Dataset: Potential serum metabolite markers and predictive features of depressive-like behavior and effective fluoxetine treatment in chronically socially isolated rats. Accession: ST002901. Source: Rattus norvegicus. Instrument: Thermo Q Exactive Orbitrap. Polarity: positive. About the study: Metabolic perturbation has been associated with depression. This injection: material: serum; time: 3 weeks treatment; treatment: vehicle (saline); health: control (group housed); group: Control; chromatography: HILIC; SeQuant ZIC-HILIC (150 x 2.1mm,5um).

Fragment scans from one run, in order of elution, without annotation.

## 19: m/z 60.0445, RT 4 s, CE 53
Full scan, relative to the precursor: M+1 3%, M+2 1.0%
60.045 100
55.454 2

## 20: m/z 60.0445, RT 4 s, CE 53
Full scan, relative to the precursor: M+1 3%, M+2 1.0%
55.747 100
58.350 96

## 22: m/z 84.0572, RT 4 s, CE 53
56.050 100
67.254 57
59.193 45
66.584 39

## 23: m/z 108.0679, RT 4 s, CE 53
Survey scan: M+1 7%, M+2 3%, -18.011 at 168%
100.834 100
61.486 80
50.597 73

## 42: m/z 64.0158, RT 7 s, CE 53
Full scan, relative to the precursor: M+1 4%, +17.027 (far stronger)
61.707 100
53.681 91
58.555 85
53.111 76
51.445 71
53.357 68

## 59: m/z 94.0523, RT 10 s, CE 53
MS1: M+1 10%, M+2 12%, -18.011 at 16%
91.950 100
63.843 90
57.213 83
89.258 82
68.458 82

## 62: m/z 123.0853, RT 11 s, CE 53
123.086 100
80.050 15
58.987 10

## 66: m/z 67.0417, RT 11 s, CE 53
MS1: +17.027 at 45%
56.067 100
56.207 93
49.999 88

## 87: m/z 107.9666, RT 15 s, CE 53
92.538 100
59.516 91

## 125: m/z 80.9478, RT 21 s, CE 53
54.034 100
53.998 15
72.886 5

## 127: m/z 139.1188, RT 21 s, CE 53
95.519 100
65.744 85

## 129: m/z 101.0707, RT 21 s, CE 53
60.045 100
59.033 10
58.029 10
